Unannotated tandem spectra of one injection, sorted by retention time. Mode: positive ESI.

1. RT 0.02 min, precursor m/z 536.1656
149.045 0.49
167.055 0.17
221.084 0.10
223.063 0.09
281.051 0.53
299.061 1.00
341.017 0.08
344.976 0.21
359.028 0.17
415.036 0.46

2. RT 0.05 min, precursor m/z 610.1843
149.045 0.16
221.084 0.23
239.095 0.17
281.051 0.12
285.009 0.27
299.061 0.22
355.070 1.00
400.984 0.10
415.036 0.11
418.995 0.08

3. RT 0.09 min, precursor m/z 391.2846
113.072 0.31
149.047 1.00
166.913 0.17
261.086 0.23
279.123 0.97
279.980 0.02
333.175 0.02
347.122 0.03
373.250 0.12
374.251 0.09

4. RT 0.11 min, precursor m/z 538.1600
149.045 0.98
151.041 0.26
167.055 0.32
281.050 0.50
283.048 0.52
299.061 0.90
300.062 0.43
301.058 1.00
346.973 0.41
417.034 0.28

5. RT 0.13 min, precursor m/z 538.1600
281.075 0.08
282.039 0.05
283.017 0.12
505.120 0.38
521.152 1.00
522.030 0.02

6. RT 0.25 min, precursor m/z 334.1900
97.044 0.16
113.000 0.15
115.030 0.14
167.148 0.13
169.049 0.14
171.110 0.12
271.108 0.14
292.887 0.17
316.098 0.38
317.120 1.00

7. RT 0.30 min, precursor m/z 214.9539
113.010 0.12
129.161 0.06
145.048 0.05
155.133 0.33
157.977 0.39
159.137 0.47
179.023 0.11
184.171 0.11
194.878 0.13
197.090 1.00

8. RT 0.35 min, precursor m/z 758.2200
149.045 0.39
221.084 0.29
225.042 0.27
281.050 0.48
299.061 1.00
341.017 0.29
355.069 0.44
359.028 0.58
415.035 0.57
429.088 0.32

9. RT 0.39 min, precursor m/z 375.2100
312.923 0.31
315.168 0.39
317.266 0.22
330.210 0.16
330.985 0.24
334.977 0.20
339.902 0.18
357.047 1.00
358.099 0.44
359.081 0.30

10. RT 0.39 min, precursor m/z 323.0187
98.984 0.02
123.117 0.01
179.106 0.02
251.033 0.03
263.127 0.01
295.022 0.03
304.024 0.03
305.028 0.02
305.136 0.02
323.018 1.00

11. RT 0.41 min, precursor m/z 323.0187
169.146 0.12
195.077 0.17
204.995 0.09
250.969 0.11
263.210 0.21
265.125 0.36
279.074 0.17
287.179 0.16
304.230 0.20
305.261 1.00

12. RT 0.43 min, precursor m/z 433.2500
210.993 0.21
289.286 0.07
319.054 0.18
321.011 1.00
322.946 0.77
345.247 0.08
388.706 0.09
415.317 0.55
416.263 0.57
424.367 0.09

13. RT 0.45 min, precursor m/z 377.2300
209.059 0.12
265.034 0.16
299.259 0.13
319.059 0.18
332.123 0.13
333.275 0.18
341.346 0.13
342.052 0.17
359.223 1.00
360.198 0.31

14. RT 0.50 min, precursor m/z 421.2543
322.922 0.09
347.266 0.10
358.944 0.08
361.065 0.20
365.322 0.10
377.126 0.16
378.301 0.09
385.178 0.17
403.275 1.00
404.200 0.15

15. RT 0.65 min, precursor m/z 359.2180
161.083 0.12
211.095 0.29
227.191 0.16
255.298 0.18
285.101 0.12
299.050 0.32
314.296 0.14
314.948 0.14
341.093 1.00
342.104 0.31

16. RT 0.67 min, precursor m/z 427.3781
129.051 0.18
185.135 0.18
203.177 0.05
269.145 1.00
287.165 0.24
297.137 0.06
315.152 0.20
367.185 0.04
409.235 0.14
410.161 0.06

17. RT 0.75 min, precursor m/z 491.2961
269.222 0.15
359.068 0.16
387.211 0.16
403.097 0.33
431.060 0.28
433.087 0.49
447.128 0.23
455.285 0.30
473.201 1.00
474.213 0.35

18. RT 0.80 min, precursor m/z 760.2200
281.022 1.00
282.069 0.52
283.085 0.61
341.038 0.25
343.069 0.27
429.189 0.34
431.170 0.67
503.193 0.48
504.172 0.46
505.173 0.88

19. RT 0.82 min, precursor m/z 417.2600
272.218 0.13
285.147 0.17
326.969 0.14
329.118 0.24
357.050 0.38
373.091 0.17
381.379 0.20
382.349 0.16
399.209 1.00
400.073 0.42

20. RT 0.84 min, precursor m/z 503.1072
221.062 0.09
281.141 1.00
341.132 0.14
385.155 0.13
413.333 0.12
415.176 0.59
443.032 0.27
458.766 0.15
485.326 0.36
486.281 0.23

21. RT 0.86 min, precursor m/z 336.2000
123.056 0.09
215.078 0.12
238.892 0.11
276.099 0.08
277.074 0.11
291.213 0.09
294.962 0.10
301.185 0.26
318.166 0.57
319.182 1.00

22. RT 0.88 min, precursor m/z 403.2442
183.103 0.17
267.335 0.19
271.183 0.16
283.226 0.18
313.077 0.18
329.248 0.54
343.309 0.47
385.279 1.00
386.115 0.44
387.117 0.20

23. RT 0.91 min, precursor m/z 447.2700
289.195 0.15
307.287 0.11
343.108 0.10
384.239 0.05
387.256 0.07
390.466 0.06
412.354 0.06
429.216 0.31
430.243 0.24
431.153 1.00

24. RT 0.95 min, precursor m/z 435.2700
98.984 1.00
132.853 0.08
140.038 0.06
146.859 0.07
199.116 0.06
210.949 0.32
212.948 0.08
232.804 0.06
330.220 0.06

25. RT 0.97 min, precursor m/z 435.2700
320.890 0.28
322.958 0.98
324.888 0.30
347.142 0.15
355.034 0.13
363.001 0.11
375.010 0.17
399.293 0.11
417.089 1.00
418.119 0.15

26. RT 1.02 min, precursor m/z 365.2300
193.103 0.09
267.069 0.11
277.142 0.15
304.954 0.12
307.130 0.16
311.203 0.14
322.062 0.13
329.313 0.09
347.191 1.00
348.159 0.38

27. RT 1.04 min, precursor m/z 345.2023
137.086 0.17
149.058 0.15
200.179 0.12
257.024 0.17
271.121 0.53
282.160 0.15
285.188 0.32
287.133 0.26
327.140 1.00
328.154 0.30

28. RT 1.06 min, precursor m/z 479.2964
349.284 0.19
391.208 0.10
417.163 0.10
419.008 0.47
420.014 0.15
421.328 0.18
435.062 0.23
443.224 0.17
461.142 1.00
462.007 0.46

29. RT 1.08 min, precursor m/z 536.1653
149.045 0.49
167.055 0.15
221.084 0.10
223.063 0.10
281.051 0.51
299.061 1.00
341.017 0.07
344.976 0.19
359.028 0.16
415.036 0.43

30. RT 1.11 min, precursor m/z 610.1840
149.045 0.15
221.084 0.24
239.095 0.17
281.051 0.11
285.009 0.26
299.061 0.22
355.070 1.00
400.984 0.09
415.036 0.09
418.995 0.07

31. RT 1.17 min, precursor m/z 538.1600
149.045 0.90
151.041 0.26
167.055 0.34
281.050 0.44
283.048 0.50
299.061 0.89
300.062 0.41
301.058 1.00
346.974 0.42
417.034 0.28

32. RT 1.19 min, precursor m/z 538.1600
280.991 0.08
282.035 0.06
283.009 0.13
505.139 0.40
520.327 0.08
521.149 1.00

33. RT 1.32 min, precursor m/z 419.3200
221.233 0.31
275.245 0.63
293.262 0.27
297.225 0.36
299.141 0.16
357.227 0.18
361.184 0.19
375.154 0.27
401.199 1.00
402.155 0.39

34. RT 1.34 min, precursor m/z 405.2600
149.109 0.13
275.186 0.13
323.216 0.15
341.939 0.14
345.030 0.38
347.278 0.13
361.162 0.23
370.192 0.16
387.176 1.00
388.243 0.94

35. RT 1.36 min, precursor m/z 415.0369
209.196 0.17
255.126 0.21
295.202 0.16
311.137 0.14
326.990 0.35
341.171 0.18
355.005 0.39
371.132 0.15
397.154 1.00
398.293 0.18

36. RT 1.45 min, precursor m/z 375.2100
297.240 0.17
301.259 0.19
312.159 0.16
315.034 0.26
317.059 0.18
331.137 0.35
332.936 0.14
334.984 0.17
357.135 1.00
358.245 0.44

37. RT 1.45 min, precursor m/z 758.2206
149.044 0.54
221.084 0.26
225.042 0.23
239.095 0.20
281.051 0.50
299.061 1.00
341.017 0.36
355.069 0.38
359.028 0.60
415.035 0.48

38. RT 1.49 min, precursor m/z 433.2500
210.957 0.14
319.050 0.12
320.242 0.10
321.010 1.00
323.004 0.78
331.203 0.10
370.997 0.14
373.074 0.18
415.130 0.53
416.264 0.53

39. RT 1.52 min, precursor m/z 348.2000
97.133 0.11
136.082 0.10
181.075 0.12
271.305 0.10
288.216 0.13
288.958 0.17
306.955 0.16
313.200 0.43
330.381 0.82
331.165 1.00

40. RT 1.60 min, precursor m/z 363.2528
99.031 0.40
149.003 0.30
247.086 1.00
265.087 0.14
303.138 0.10
304.110 0.07
319.111 0.10
327.193 0.09
345.132 0.35
346.188 0.23

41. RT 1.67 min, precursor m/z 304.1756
136.862 0.04
172.016 0.05
231.048 0.04
244.084 0.09
246.274 0.04
247.073 0.05
262.045 0.26
269.203 0.11
286.206 0.26
287.214 1.00

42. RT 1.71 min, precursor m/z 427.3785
128.998 0.14
185.098 0.11
202.984 0.04
269.184 1.00
287.232 0.18
297.324 0.05
315.274 0.26
367.185 0.05
409.187 0.11
410.051 0.06

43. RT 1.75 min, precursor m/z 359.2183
123.131 0.15
271.149 0.35
273.042 0.14
299.008 0.48
313.152 0.24
314.265 0.16
324.178 0.15
331.253 0.22
341.056 1.00
342.095 0.40

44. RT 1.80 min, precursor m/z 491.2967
341.119 0.13
387.299 0.13
403.112 0.21
427.977 0.16
433.293 0.15
447.187 0.23
449.132 0.14
456.344 0.15
473.175 1.00
474.095 0.16

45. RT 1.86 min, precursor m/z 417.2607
253.171 0.15
330.110 0.17
354.687 0.22
357.121 0.46
357.985 0.19
359.153 0.14
382.278 0.14
399.187 1.00
400.164 0.42
401.042 0.25

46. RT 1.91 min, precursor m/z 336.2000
100.998 0.18
123.022 0.11
152.173 0.16
201.191 0.17
220.262 0.12
277.058 0.12
299.215 0.12
301.249 0.36
318.268 1.00
319.276 0.90

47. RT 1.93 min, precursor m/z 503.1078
221.084 0.11
281.046 1.00
341.102 0.14
371.386 0.08
405.054 0.08
415.137 0.26
443.110 0.14
484.395 0.17
485.126 0.39
486.138 0.16

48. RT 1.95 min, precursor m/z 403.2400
255.152 0.16
271.209 0.11
329.165 0.12
343.102 0.41
344.934 0.22
346.141 0.24
361.980 0.11
385.124 1.00
386.202 0.57
394.933 0.15

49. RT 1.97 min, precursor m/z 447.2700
141.073 0.08
289.037 0.12
307.186 0.06
343.063 0.11
357.335 0.06
386.970 0.05
402.984 0.10
429.174 0.21
430.096 0.18
431.100 1.00

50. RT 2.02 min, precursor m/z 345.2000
123.049 0.19
139.065 0.15
257.128 0.13
271.178 0.54
285.188 0.35
301.183 0.26
303.120 0.17
310.376 0.14
327.155 1.00
328.191 0.70

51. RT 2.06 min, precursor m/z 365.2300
157.127 0.10
205.167 0.08
231.280 0.08
233.115 0.07
305.125 0.22
307.191 0.10
319.061 0.14
343.845 0.08
347.213 1.00
348.271 0.29

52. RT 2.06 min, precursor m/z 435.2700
98.984 1.00
167.056 0.05
195.020 0.05
208.953 0.10
210.949 0.17
212.947 0.08
286.969 0.05
312.670 0.06
318.784 0.06
424.996 0.06

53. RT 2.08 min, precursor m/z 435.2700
321.041 0.25
322.903 1.00
324.961 0.40
329.169 0.08
361.346 0.08
375.060 0.20
389.224 0.08
391.095 0.14
417.294 0.37
418.171 0.11

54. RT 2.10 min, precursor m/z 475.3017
285.138 0.16
401.231 0.11
412.255 0.18
414.848 0.25
429.291 0.11
431.108 0.34
439.220 0.12
440.451 0.13
457.059 1.00
458.172 0.46

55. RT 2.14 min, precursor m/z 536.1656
149.045 0.48
167.055 0.15
221.084 0.09
223.063 0.09
281.051 0.51
299.061 1.00
341.018 0.08
344.976 0.20
359.028 0.16
415.036 0.44

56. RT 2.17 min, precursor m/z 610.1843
149.045 0.16
221.084 0.24
239.095 0.16
281.051 0.12
285.009 0.27
299.061 0.23
355.070 1.00
400.984 0.10
415.036 0.10
418.995 0.08

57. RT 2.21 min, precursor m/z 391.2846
71.070 0.09
113.120 0.26
148.985 1.00
167.039 0.20
261.052 0.21
279.119 0.97
331.174 0.03
333.171 0.04
373.100 0.19
374.151 0.07

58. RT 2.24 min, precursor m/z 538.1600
149.045 0.93
151.041 0.24
167.055 0.28
281.050 0.45
283.048 0.49
299.061 0.88
300.062 0.42
301.058 1.00
346.973 0.41
417.034 0.29

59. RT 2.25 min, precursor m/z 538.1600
281.016 0.11
281.979 0.05
283.027 0.12
505.086 0.37
521.091 1.00
521.741 0.06

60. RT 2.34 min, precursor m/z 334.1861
101.129 0.37
115.060 0.34
149.097 0.24
167.150 0.36
169.135 0.31
171.082 0.43
290.082 0.24
299.125 0.30
316.160 0.36
317.192 1.00

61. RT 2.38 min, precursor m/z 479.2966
338.765 0.12
381.107 0.18
392.279 0.10
416.389 0.11
420.938 0.13
427.187 0.11
435.212 0.12
444.051 0.22
461.278 1.00
462.474 0.33

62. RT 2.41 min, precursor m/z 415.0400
283.175 0.14
295.199 0.18
316.991 0.24
327.019 0.32
355.100 0.47
357.177 0.20
371.053 0.16
392.996 0.16
397.010 1.00
398.199 0.44

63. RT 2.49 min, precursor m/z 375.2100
177.173 0.08
257.119 0.19
264.861 0.12
276.989 0.44
287.211 0.10
299.343 0.12
315.094 0.18
331.159 0.10
357.106 1.00
358.206 0.60

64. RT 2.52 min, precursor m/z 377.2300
247.084 0.09
277.030 0.10
279.013 0.19
289.255 0.11
316.999 0.16
333.101 0.10
336.074 0.14
342.239 0.25
359.233 1.00
360.225 0.31

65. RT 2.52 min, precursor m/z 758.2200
149.045 0.45
221.084 0.25
225.043 0.21
281.051 0.42
299.061 1.00
341.017 0.28
355.069 0.49
359.028 0.60
415.036 0.52
429.088 0.32

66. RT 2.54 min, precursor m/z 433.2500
98.984 1.00
171.114 0.06
185.152 0.03
208.952 0.11
210.950 0.15
265.120 0.02
361.033 0.03
363.733 0.02
376.162 0.02
405.203 0.02

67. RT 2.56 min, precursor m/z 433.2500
210.973 0.11
263.165 0.20
320.906 1.00
322.368 0.17
322.982 0.82
334.954 0.24
353.094 0.10
375.249 0.13
415.167 0.66
416.314 0.45

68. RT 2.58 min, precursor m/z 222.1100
148.118 0.05
150.091 0.09
162.949 0.11
164.182 0.10
178.232 1.00
180.068 0.14
180.988 0.05
187.091 0.04
204.182 0.57
205.126 0.21

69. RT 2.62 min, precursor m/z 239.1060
133.082 0.13
177.110 0.06
179.110 0.10
193.173 0.18
195.188 0.07
203.242 0.08
211.234 0.10
220.164 0.12
221.140 1.00
222.139 0.06

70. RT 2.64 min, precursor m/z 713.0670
600.295 0.17
632.575 0.13
641.499 0.22
669.520 0.20
677.486 0.18
694.559 0.63
695.438 1.00
696.360 0.23
701.817 0.14
705.057 0.15

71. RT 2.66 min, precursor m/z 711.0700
455.249 0.08
581.343 0.09
631.416 0.14
655.252 0.09
667.399 0.13
675.406 0.37
676.389 0.24
692.544 0.26
693.412 1.00
694.325 0.46

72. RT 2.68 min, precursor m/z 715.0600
639.253 0.15
652.653 0.15
669.442 0.13
670.443 0.18
679.417 0.38
680.425 0.40
696.503 0.71
697.377 1.00
698.277 0.53
706.355 0.14

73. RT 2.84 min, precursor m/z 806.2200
603.766 0.03
621.738 0.10
701.703 0.04
770.609 0.04
771.282 1.00
771.955 0.05
787.573 0.03
788.723 0.24
789.403 0.39

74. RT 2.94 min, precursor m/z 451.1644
331.187 0.05
377.176 0.02
387.233 0.54
395.163 1.00
395.991 0.03
433.231 0.54
434.109 0.04

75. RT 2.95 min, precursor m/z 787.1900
184.054 0.59
193.029 0.10
601.753 0.41
602.669 1.00
633.677 0.11
743.539 0.11
751.762 0.10
768.601 0.29
769.449 0.90
770.342 0.23

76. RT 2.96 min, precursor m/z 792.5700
521.507 0.08
535.384 0.02
549.681 0.03
605.714 0.17
606.679 0.17
607.633 1.00
608.484 0.02
694.620 0.03
774.586 0.11
775.526 0.05

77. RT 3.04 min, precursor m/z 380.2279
103.039 0.04
180.138 0.77
198.149 0.12
238.179 0.32
278.115 0.51
292.161 0.04
320.155 0.07
334.142 0.04
336.156 1.00
362.199 0.07

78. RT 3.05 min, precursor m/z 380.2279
198.186 0.12
278.218 0.18
292.285 0.12
320.264 0.23
334.166 0.29
336.175 0.48
344.267 0.12
362.271 1.00
363.180 0.50
371.378 0.56

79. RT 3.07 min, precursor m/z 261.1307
149.096 0.13
170.124 0.18
172.995 0.21
202.259 0.27
214.158 0.22
215.272 0.12
226.153 0.49
243.198 1.00
244.191 0.51
244.929 0.15

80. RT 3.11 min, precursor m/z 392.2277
228.982 0.15
279.094 0.05
293.112 0.06
305.212 0.05
311.107 1.00
311.863 0.04
333.291 0.16
335.245 0.06
375.268 0.11
384.866 0.05

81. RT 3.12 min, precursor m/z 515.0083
104.992 0.35
186.995 1.00
268.998 0.54

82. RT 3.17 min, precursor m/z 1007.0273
515.023 0.06
597.113 0.02
679.112 0.13
761.131 0.07
841.917 0.05
843.035 1.00
925.124 0.22

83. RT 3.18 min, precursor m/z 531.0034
104.992 0.17
144.985 0.24
186.995 0.31
202.970 0.03
203.065 0.05
226.988 1.00
268.998 0.20

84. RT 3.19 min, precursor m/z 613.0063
357.141 0.04
404.988 0.03
449.077 0.06
487.006 0.02
531.110 0.15
553.467 0.02
554.974 0.36
567.245 0.02
568.977 1.00
569.910 0.03

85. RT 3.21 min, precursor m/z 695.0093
487.118 0.09
531.005 0.16
564.405 0.04
569.158 0.05
613.081 0.11
635.500 0.10
637.072 0.42
651.075 1.00
663.379 0.06
677.720 0.10

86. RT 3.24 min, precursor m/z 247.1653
73.106 0.24
147.035 0.26
159.057 0.32
165.054 1.00
187.215 0.61
191.054 0.91
203.210 0.77
205.114 0.25
217.233 0.23
219.251 0.36

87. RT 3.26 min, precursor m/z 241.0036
90.108 0.41
104.993 0.60
136.131 0.40
161.836 0.40
181.169 0.69
182.173 0.58
205.121 0.60
209.079 1.00
217.080 0.73
223.129 0.75

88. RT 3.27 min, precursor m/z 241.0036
133.089 0.12
133.988 0.10
135.101 0.15
158.977 0.23
169.111 0.07
195.132 0.07
205.198 0.18
209.123 0.08
213.201 0.07
223.101 1.00

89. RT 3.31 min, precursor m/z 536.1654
149.045 0.46
167.055 0.17
221.084 0.09
223.063 0.10
239.095 0.07
281.051 0.54
299.061 1.00
344.976 0.20
359.028 0.15
415.036 0.44

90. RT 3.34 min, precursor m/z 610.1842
149.045 0.15
221.084 0.25
239.094 0.17
281.051 0.11
285.009 0.26
299.061 0.22
355.069 1.00
400.984 0.10
415.036 0.10
418.994 0.08

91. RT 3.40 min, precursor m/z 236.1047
97.056 0.17
159.154 0.02
178.069 0.03
218.201 0.15
219.088 1.00

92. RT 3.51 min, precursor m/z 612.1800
149.045 0.21
221.084 0.24
239.095 0.18
285.009 0.25
287.006 0.20
299.061 0.19
301.059 0.16
355.069 0.59
356.070 0.31
357.067 1.00

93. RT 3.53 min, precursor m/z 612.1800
221.106 0.05
283.066 0.04
355.084 0.53
356.076 0.42
357.082 1.00
371.111 0.05
373.087 0.06
579.181 0.08
594.219 0.03
595.279 0.08

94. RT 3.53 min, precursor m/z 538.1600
149.045 0.73
151.041 0.20
167.055 0.22
281.050 0.48
283.048 0.47
299.061 0.82
300.061 0.37
301.058 1.00
346.973 0.29
417.034 0.78

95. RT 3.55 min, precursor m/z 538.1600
281.021 0.08
282.080 0.05
283.077 0.12
505.098 0.43
520.283 0.08
521.165 1.00

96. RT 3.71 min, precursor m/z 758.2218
149.044 0.74
167.055 0.25
221.084 0.33
225.042 0.43
281.050 0.55
299.061 1.00
341.016 0.31
344.975 0.36
359.028 0.72
415.036 0.25

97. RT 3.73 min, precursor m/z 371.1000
131.069 0.02
133.086 1.00
140.143 0.03
171.149 0.09
177.112 0.26
221.137 0.03
283.174 0.02
327.201 0.04

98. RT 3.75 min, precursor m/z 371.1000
89.047 0.14
133.030 0.30
171.153 1.00
177.072 0.33
221.097 0.15
265.213 0.12
283.189 0.15
327.226 0.16
353.232 0.24
362.249 0.10

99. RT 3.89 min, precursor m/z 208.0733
98.125 0.03
126.088 0.26
163.178 0.02
180.189 1.00
190.173 0.11

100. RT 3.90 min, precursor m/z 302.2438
202.210 0.07
214.094 0.06
227.220 0.08
239.284 0.06
249.053 0.06
258.180 0.09
267.172 0.16
270.232 0.06
284.284 0.23
285.243 1.00

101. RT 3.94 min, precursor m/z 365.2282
249.078 0.12
291.094 0.15
301.109 0.11
305.370 0.14
307.299 0.18
319.348 0.11
321.186 0.10
333.261 0.10
347.290 1.00
348.170 0.23

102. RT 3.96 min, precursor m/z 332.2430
100.066 1.00
133.048 0.06
213.157 0.11
257.183 0.22
286.921 0.07
288.256 0.08
297.226 0.10
314.220 0.16
315.214 0.25
323.375 0.10

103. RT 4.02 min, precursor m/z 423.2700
295.309 0.12
333.233 0.14
335.240 0.13
349.409 0.13
363.194 0.47
365.247 0.16
379.204 0.12
405.238 0.98
406.359 0.13
414.899 1.00

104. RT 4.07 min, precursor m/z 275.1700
59.042 1.00
131.154 0.04
215.160 0.07
217.228 0.04
233.174 0.10
240.113 0.26
247.188 0.04
257.059 0.52
258.137 0.73
258.783 0.05

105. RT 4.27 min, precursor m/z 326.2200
89.084 0.08
133.040 0.35
177.152 0.12
221.099 0.15
251.215 0.08
265.284 0.07
268.163 0.19
283.199 0.08
308.244 0.34
309.207 1.00

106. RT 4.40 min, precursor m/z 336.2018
115.094 0.49
123.087 0.39
169.124 0.21
201.154 0.16
273.224 0.20
290.881 0.31
300.126 0.18
301.187 1.00
318.172 0.94
319.182 0.99

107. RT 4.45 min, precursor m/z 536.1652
149.045 0.48
167.055 0.16
221.084 0.10
223.063 0.10
281.051 0.53
299.061 1.00
341.017 0.07
344.976 0.21
359.028 0.17
415.036 0.44

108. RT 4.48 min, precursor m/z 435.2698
187.180 0.31
211.034 0.20
321.028 0.16
323.049 0.25
324.950 0.21
361.094 0.30
375.117 0.20
391.254 0.17
417.199 1.00
418.134 0.26

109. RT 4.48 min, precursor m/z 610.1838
149.045 0.16
221.084 0.23
239.095 0.16
281.051 0.11
285.009 0.28
299.061 0.23
355.070 1.00
400.984 0.10
415.036 0.10
418.995 0.08

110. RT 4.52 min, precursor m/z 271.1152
74.085 0.19
113.049 0.37
122.993 0.14
137.066 0.18
139.033 0.35
156.122 0.35
171.047 0.24
197.064 1.00
225.074 0.49
253.150 0.63

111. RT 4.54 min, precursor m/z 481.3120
157.130 0.29
215.180 0.15
353.250 0.19
369.188 0.73
387.198 0.59
405.245 0.59
423.366 0.20
463.278 0.53
464.413 0.29
472.962 1.00

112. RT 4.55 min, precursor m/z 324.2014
109.098 0.65
118.889 0.60
123.081 0.67
154.838 0.71
178.182 0.69
228.803 0.66
258.716 0.63
306.168 1.00

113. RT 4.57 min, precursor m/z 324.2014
165.974 0.13
180.133 0.11
247.227 0.12
252.264 0.16
263.296 0.11
280.164 0.14
288.311 0.12
289.148 0.15
306.245 1.00
307.301 0.59

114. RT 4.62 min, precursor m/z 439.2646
267.170 0.13
309.309 0.13
325.088 0.12
351.321 0.22
363.163 0.18
365.253 0.14
379.237 0.36
381.308 0.29
421.246 1.00
422.407 0.14

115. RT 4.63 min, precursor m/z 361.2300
213.063 0.38
229.072 0.21
255.132 0.31
269.174 0.17
271.164 0.22
287.154 1.00
315.245 0.14
329.242 0.13
343.104 0.49
344.187 0.41

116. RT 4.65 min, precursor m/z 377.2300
303.193 0.16
317.100 0.12
319.216 0.14
331.158 0.16
335.279 0.10
341.149 0.20
342.242 0.17
359.178 1.00
360.235 0.38
369.365 0.11

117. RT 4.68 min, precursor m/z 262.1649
90.996 0.28
94.905 0.24
97.064 0.40
104.880 0.28
105.033 0.36
123.080 0.54
163.081 0.29
173.824 0.32
244.133 1.00
244.162 0.30

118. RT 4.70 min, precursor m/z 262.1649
97.056 0.16
99.067 0.08
111.132 0.09
127.035 0.06
185.163 0.14
216.248 0.07
227.061 0.64
234.141 0.07
244.268 0.58
245.103 1.00

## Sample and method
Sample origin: Homo sapiens
MS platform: LTQ Orbitrap Velos
Preparation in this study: MPLEx chloroform/methanol extraction of cells; lipid (organic) phase dried and analysed by reversed-phase LC-MS/MS on LTQ Orbitrap Velos, positive mode, HSS T3 column.
Run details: time: 0 h; extract: MPLEx chloroform/methanol, lipid phase; method: lipidomics, positive mode, LC-MS/MS, LTQ Orbitrap Velos; treatment: icMERS-CoV infection; material: primary human airway epithelial cells
Dataset: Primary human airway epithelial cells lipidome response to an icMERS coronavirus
